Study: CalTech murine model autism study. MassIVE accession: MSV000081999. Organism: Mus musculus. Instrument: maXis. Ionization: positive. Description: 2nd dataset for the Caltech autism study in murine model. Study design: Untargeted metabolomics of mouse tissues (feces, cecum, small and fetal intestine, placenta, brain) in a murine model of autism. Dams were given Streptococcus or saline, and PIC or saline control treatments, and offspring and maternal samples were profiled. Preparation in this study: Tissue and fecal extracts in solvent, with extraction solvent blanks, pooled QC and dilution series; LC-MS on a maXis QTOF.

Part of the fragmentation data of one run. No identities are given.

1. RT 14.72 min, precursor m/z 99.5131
74.939: 5, 79.001: 5, 79.999: 9, 87.004: 24, 88.005: 50, 89.003: 7, 90.949: 5, 91.009: 6, 96.010: 7, 97.011: 100, 97.051: 5

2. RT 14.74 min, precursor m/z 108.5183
77.999: 13, 82.999: 24, 84.943: 5, 86.005: 30, 87.004: 100, 89.011: 17, 90.955: 15, 95.014: 25, 96.009: 79, 97.010: 11, 98.014: 95, 98.950: 12, 107.018: 13

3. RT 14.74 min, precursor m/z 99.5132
78.999: 15, 87.005: 45, 88.005: 37, 89.004: 8, 90.943: 4, 92.949: 3, 96.010: 25, 97.010: 100, 98.010: 12

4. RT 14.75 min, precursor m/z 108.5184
77.998: 6, 86.006: 22, 87.006: 100, 88.951: 7, 89.952: 11, 90.902: 6, 90.946: 6, 94.013: 5, 95.013: 8, 95.928: 6, 96.011: 94, 97.952: 7, 98.017: 65, 99.016: 11, 99.941: 16, 107.018: 5

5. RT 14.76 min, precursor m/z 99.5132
74.935: 5, 78.000: 8, 79.000: 12, 82.998: 4, 86.903: 4, 87.005: 55, 87.084: 4, 88.004: 34, 88.103: 2, 89.005: 4, 90.949: 4, 92.950: 4, 93.004: 5, 96.008: 34, 96.131: 2, 97.010: 100, 98.008: 3

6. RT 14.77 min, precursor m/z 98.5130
78.001: 18, 86.007: 11, 87.005: 97, 87.031: 3, 88.004: 12, 90.009: 4, 90.949: 7, 92.019: 2, 95.012: 4, 96.010: 100, 96.034: 4, 97.011: 34

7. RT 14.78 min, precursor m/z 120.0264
76.933: 33, 102.057: 75, 108.018: 100, 110.961: 47, 111.967: 65, 112.964: 32, 112.979: 32, 113.959: 47, 114.961: 30

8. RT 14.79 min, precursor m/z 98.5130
77.998: 7, 83.999: 3, 86.013: 5, 87.006: 100, 88.007: 7, 90.947: 5, 95.013: 6, 96.010: 79, 97.009: 10

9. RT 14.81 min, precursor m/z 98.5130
77.002: 2, 78.001: 10, 79.019: 2, 82.943: 2, 86.007: 13, 87.005: 100, 87.061: 2, 87.122: 1, 88.005: 9, 90.949: 5, 95.013: 6, 95.035: 2, 96.010: 68, 96.122: 2, 97.012: 5

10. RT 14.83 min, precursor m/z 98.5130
74.943: 2, 78.001: 6, 86.007: 10, 87.005: 76, 87.035: 2, 87.122: 2, 88.004: 4, 90.938: 1, 90.951: 2, 95.012: 8, 96.011: 100, 96.072: 2, 97.012: 5

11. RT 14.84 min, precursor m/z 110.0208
77.001: 1, 78.000: 12, 86.008: 11, 87.006: 100, 89.010: 1, 90.008: 2, 90.950: 2, 95.012: 9, 96.010: 62, 97.011: 3, 98.014: 14, 99.013: 32, 99.949: 6, 105.018: 4, 108.017: 4, 110.020: 6

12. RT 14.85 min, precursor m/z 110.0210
78.000: 17, 82.998: 3, 86.007: 11, 87.005: 100, 88.006: 1, 90.948: 2, 95.012: 7, 96.010: 60, 97.010: 4, 97.032: 1, 98.015: 11, 99.014: 29, 99.949: 7, 105.016: 6, 108.021: 1, 110.020: 3

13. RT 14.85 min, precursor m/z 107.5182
79.940: 23, 86.006: 100, 88.950: 16, 93.023: 39, 96.015: 29, 98.924: 10

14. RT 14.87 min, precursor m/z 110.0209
77.002: 2, 77.999: 9, 86.008: 11, 86.979: 1, 87.005: 100, 90.011: 1, 90.948: 4, 95.012: 9, 96.010: 60, 97.011: 3, 98.016: 12, 99.014: 26, 99.949: 7, 100.013: 2, 100.945: 1, 105.014: 4, 108.020: 4, 110.023: 3

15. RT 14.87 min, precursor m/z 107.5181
86.006: 100, 87.005: 73, 95.013: 92

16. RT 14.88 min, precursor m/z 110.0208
77.001: 2, 78.000: 12, 82.998: 2, 86.007: 8, 87.005: 100, 90.009: 1, 90.950: 1, 95.013: 6, 96.010: 64, 97.008: 1, 98.015: 11, 99.014: 28, 99.948: 8, 105.015: 8, 106.017: 1, 107.021: 2, 108.021: 4, 110.021: 5

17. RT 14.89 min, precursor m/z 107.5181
86.007: 100, 86.027: 12, 87.005: 24, 93.022: 47, 97.013: 26, 97.991: 16, 99.010: 12, 103.053: 23

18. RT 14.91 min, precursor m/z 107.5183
77.001: 26, 84.019: 21, 86.006: 100, 88.953: 38, 95.015: 31, 98.949: 21, 99.945: 10, 105.014: 20

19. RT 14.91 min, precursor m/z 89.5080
78.000: 5, 86.008: 9, 87.005: 100

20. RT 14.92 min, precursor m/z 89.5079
78.000: 8, 86.007: 10, 87.005: 100, 88.006: 2

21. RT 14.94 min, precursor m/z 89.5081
77.002: 1, 78.000: 9, 83.000: 1, 86.008: 7, 87.005: 100, 88.006: 1

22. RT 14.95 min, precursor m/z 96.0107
77.000: 1, 78.001: 14, 79.080: 1, 81.938: 4, 84.019: 2, 85.009: 2, 86.008: 39, 87.006: 100, 87.053: 2, 88.008: 1, 88.953: 5, 90.950: 8, 94.066: 1, 96.011: 39

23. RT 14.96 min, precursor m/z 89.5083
78.001: 10, 79.001: 1, 82.998: 2, 86.007: 4, 87.005: 100, 88.005: 3

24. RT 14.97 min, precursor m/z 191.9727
90.946: 14, 107.050: 14, 113.964: 32, 116.970: 18, 131.950: 17, 131.977: 21, 132.960: 100, 142.950: 23, 146.974: 28, 148.990: 33, 149.959: 31, 149.987: 16, 150.939: 24, 150.968: 44, 155.974: 14, 164.984: 81, 167.974: 17, 168.947: 22, 173.984: 25, 174.983: 22, 190.100: 14, 191.973: 33

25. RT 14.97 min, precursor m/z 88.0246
74.937: 9, 78.000: 99, 81.940: 34, 82.999: 20, 86.007: 100, 88.025: 8

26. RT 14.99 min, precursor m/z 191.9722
90.953: 12, 131.976: 20, 132.960: 49, 133.968: 12, 134.973: 11, 142.954: 13, 146.978: 13, 148.991: 22, 149.944: 17, 150.941: 17, 150.970: 41, 153.980: 20, 155.978: 17, 164.985: 100, 165.985: 13, 167.952: 16, 167.972: 30, 170.918: 19, 171.991: 20, 173.987: 24, 174.984: 15, 191.972: 16

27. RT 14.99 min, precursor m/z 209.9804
84.961: 100, 85.945: 11, 92.947: 15, 99.974: 12, 102.973: 13, 125.987: 62, 128.949: 14, 128.968: 17, 129.072: 12, 131.976: 17, 144.000: 30, 148.979: 23, 159.012: 13, 165.994: 13, 174.997: 11, 178.921: 22, 179.006: 13, 182.935: 21, 184.984: 13, 191.101: 13, 195.113: 11, 201.985: 13

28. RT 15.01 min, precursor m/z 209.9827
84.961: 100, 89.904: 14, 102.022: 13, 109.061: 12, 119.963: 16, 120.979: 16, 125.985: 23, 126.988: 13, 130.971: 13, 143.997: 64, 157.940: 16, 162.015: 14, 166.985: 25, 170.911: 13, 176.048: 13, 184.992: 18, 186.940: 14, 188.924: 13, 189.924: 20, 192.067: 13, 193.904: 13, 193.929: 16

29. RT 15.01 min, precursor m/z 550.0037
95.011: 6, 115.961: 32, 133.971: 6, 184.953: 9, 324.935: 4, 341.285: 4, 346.823: 4, 348.849: 5, 453.941: 10, 503.245: 4, 508.998: 5, 526.995: 95, 527.488: 36, 529.505: 5, 537.505: 14, 537.981: 6, 538.430: 4, 538.501: 100, 539.003: 28, 539.513: 10, 539.998: 9, 540.506: 6

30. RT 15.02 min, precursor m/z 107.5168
78.001: 18, 79.073: 2, 81.937: 7, 86.009: 32, 87.006: 100, 88.932: 3, 89.956: 3, 90.903: 2, 90.949: 49, 93.022: 12, 95.014: 32, 96.010: 44, 96.049: 3, 97.014: 4, 97.954: 19, 98.010: 3, 99.949: 92, 100.944: 15, 101.951: 2, 105.015: 3
